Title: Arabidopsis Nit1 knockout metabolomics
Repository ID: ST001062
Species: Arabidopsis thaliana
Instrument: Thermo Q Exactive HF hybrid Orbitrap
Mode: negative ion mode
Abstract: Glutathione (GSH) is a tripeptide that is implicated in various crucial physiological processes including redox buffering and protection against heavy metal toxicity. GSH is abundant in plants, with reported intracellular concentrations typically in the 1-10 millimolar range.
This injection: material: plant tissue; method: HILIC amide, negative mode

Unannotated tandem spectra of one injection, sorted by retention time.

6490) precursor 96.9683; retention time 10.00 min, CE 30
> '78.958': 78
> '79.956': 100

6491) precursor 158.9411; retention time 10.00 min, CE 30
> '70.998': 3
> '86.993': 11
> '102.988': 30
> '114.988': 13
> '130.983': 100

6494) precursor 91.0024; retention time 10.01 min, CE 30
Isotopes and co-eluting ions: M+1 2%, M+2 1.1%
> '51.901': 100
> '71.408': 94
> '79.025': 100

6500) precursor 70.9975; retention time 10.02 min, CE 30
> '55.952': 100
> '67.575': 92

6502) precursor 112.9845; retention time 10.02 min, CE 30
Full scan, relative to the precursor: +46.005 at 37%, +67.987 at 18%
> '61.095': 89
> '93.877': 100
> '107.049': 88

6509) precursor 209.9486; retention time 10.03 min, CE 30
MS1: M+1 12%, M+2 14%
> '61.987': 100
> '209.949': 86

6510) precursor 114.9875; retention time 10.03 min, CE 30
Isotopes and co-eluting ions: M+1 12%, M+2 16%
> '58.998': 2
> '86.993': 7
> '102.988': 100

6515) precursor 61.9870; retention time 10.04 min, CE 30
> '61.987': 100

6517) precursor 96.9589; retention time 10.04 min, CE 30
> '78.958': 9
> '79.956': 6
> '96.959': 100

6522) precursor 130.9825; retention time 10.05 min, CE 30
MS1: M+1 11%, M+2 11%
> '51.230': 100
> '53.471': 96
> '57.503': 91

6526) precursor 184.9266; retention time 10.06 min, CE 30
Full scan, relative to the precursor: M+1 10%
> '61.987': 100
> '78.958': 28
> '96.968': 51
> '184.927': 79

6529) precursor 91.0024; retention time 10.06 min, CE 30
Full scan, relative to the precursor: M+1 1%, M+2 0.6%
> '74.164': 100

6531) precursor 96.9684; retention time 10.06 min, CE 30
> '78.958': 100
> '79.956': 50

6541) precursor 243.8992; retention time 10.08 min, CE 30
> '61.987': 100
> '175.968': 7
> '197.906': 38
> '243.899': 38

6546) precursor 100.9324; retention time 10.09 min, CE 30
> '59.013': 48
> '73.028': 87
> '100.932': 100

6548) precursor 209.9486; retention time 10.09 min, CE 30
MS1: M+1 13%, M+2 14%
> '61.987': 100
> '209.949': 72

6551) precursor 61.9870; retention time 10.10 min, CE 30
> '61.987': 100

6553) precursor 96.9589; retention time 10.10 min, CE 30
> '78.958': 14
> '79.956': 6
> '96.959': 100

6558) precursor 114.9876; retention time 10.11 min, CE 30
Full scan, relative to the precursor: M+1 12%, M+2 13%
> '71.012': 14
> '86.992': 9
> '102.988': 100

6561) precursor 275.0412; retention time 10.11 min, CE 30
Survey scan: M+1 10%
> '69.033': 8
> '85.028': 18
> '95.013': 11
> '111.008': 8
> '113.023': 31
> '125.023': 15
> '127.003': 47
> '130.983': 9
> '141.019': 8
> '151.003': 9
> '157.014': 8
> '158.978': 17
> '160.975': 19
> '178.998': 100
> '185.009': 51
> '195.029': 12
> '239.020': 8
> '275.041': 61

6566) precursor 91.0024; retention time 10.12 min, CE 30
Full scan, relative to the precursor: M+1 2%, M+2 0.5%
> '66.817': 92
> '88.816': 100

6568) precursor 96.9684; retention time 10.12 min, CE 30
> '78.958': 100
> '79.956': 39

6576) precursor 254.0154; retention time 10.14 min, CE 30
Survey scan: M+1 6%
> '61.987': 100
> '76.620': 2
> '139.941': 3
> '219.530': 4

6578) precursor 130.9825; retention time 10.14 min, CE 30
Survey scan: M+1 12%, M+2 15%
> '50.992': 93
> '55.909': 100
> '81.934': 95
> '90.108': 87

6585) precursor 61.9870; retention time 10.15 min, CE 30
> '61.987': 100

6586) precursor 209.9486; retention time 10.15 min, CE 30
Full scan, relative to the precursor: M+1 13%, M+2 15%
> '61.987': 100
> '209.949': 85

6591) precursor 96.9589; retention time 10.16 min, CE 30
> '78.958': 19
> '79.956': 6
> '96.959': 100

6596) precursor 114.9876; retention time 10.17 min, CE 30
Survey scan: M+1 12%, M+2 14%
> '52.991': 4
> '56.923': 3
> '71.013': 4
> '86.993': 7
> '102.988': 100

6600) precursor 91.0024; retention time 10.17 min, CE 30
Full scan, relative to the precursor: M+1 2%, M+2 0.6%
> '52.069': 100
> '64.834': 97

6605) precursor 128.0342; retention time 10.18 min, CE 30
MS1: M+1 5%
> '51.545': 3
> '52.742': 2
> '75.263': 3
> '128.034': 100

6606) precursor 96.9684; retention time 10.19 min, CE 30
> '78.958': 100
> '79.956': 27

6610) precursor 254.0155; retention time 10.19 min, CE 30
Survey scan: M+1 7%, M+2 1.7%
> '61.987': 100
> '216.386': 8

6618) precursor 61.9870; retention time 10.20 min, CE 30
> '61.987': 100

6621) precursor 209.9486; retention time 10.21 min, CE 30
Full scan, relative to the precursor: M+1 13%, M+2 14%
> '61.987': 100
> '209.949': 69

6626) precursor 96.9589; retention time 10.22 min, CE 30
> '78.958': 27
> '79.956': 5
> '96.959': 100

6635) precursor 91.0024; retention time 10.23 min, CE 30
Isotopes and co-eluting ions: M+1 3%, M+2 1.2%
> '54.531': 100

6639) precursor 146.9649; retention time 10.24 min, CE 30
> '61.987': 100

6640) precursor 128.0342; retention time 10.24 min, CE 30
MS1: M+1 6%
> '52.652': 2
> '128.034': 100

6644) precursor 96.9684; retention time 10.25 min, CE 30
> '78.958': 100
> '79.956': 21

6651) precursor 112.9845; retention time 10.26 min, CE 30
> '75.521': 99
> '85.029': 100
> '87.275': 79

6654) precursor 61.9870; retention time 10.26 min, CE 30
> '61.987': 100

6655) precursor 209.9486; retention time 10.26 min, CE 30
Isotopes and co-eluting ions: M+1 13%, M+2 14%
> '61.987': 100
> '209.949': 76

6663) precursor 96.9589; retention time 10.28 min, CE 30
> '78.958': 33
> '79.956': 6
> '96.959': 100

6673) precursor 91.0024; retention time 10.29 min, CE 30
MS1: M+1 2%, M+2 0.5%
> '54.956': 94
> '69.253': 100

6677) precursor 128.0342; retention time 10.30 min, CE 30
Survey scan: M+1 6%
> '60.425': 2
> '66.244': 2
> '82.909': 3
> '128.034': 100

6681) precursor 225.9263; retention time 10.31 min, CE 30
> '61.987': 100
> '225.926': 63

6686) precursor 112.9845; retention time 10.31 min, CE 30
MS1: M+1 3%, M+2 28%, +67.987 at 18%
> '53.538': 81
> '68.354': 84
> '78.347': 80
> '83.947': 93
> '85.028': 100

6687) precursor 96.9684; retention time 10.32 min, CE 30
> '78.958': 100
> '79.956': 10

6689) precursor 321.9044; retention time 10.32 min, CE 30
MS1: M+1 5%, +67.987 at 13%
> '61.987': 47
> '163.951': 13
> '191.946': 100
> '321.905': 2

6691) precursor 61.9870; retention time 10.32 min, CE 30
> '61.987': 100

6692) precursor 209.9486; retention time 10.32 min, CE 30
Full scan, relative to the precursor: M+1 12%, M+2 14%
> '61.987': 100
> '209.949': 85

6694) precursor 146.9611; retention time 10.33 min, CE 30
> '61.987': 100

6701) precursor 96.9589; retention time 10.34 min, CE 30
> '78.958': 56
> '79.956': 5
> '96.959': 100

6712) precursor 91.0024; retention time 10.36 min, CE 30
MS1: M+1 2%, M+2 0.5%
> '68.856': 100

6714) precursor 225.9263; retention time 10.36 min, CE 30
> '61.987': 100
> '225.926': 67

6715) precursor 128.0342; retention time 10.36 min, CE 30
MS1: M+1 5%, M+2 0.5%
> '108.549': 2
> '128.034': 100

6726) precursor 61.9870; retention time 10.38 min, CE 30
> '61.987': 100

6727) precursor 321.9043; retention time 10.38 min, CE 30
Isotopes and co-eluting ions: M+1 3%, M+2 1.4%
> '61.987': 51
> '163.950': 13
> '191.946': 100
> '321.904': 2

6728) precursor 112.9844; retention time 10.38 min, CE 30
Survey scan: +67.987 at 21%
> '50.789': 46
> '61.755': 50
> '68.994': 100
> '69.640': 44
> '74.797': 49
> '99.202': 43
> '100.680': 45

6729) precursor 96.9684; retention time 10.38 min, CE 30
> '78.958': 100
> '79.956': 8

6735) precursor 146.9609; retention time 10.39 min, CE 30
> '61.987': 100

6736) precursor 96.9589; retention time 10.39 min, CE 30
> '78.958': 65
> '79.956': 6
> '96.959': 100

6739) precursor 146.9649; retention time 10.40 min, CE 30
> '61.987': 100

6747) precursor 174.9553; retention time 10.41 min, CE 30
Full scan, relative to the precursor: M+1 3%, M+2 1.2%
> '118.965': 16
> '146.960': 100
> '174.955': 10

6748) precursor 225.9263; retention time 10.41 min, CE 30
> '61.987': 100
> '225.926': 62

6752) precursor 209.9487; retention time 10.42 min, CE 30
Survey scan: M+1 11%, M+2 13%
> '61.987': 100
> '209.949': 61

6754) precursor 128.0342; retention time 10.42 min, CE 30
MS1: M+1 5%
> '50.053': 2
> '99.958': 3
> '128.034': 100

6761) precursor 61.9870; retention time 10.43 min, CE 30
> '61.987': 100

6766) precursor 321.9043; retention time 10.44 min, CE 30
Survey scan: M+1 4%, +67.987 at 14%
> '61.987': 52
> '163.951': 15
> '191.946': 100
> '321.906': 3

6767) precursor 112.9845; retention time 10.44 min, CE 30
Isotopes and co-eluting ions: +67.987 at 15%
> '58.435': 66
> '60.211': 90
> '68.994': 100
> '75.603': 72
> '81.387': 67
> '85.275': 71
> '85.563': 73
> '87.457': 88

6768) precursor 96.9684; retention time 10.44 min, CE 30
> '78.958': 100
> '79.956': 10

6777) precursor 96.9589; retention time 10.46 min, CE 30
> '78.958': 76
> '79.956': 7
> '96.959': 100

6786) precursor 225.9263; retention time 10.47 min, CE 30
> '61.987': 100
> '225.926': 47

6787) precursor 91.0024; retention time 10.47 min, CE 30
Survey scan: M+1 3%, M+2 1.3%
> '55.964': 90
> '56.053': 92
> '61.918': 89
> '67.062': 89
> '68.914': 85
> '76.063': 84
> '79.974': 96
> '81.896': 78
> '85.007': 100
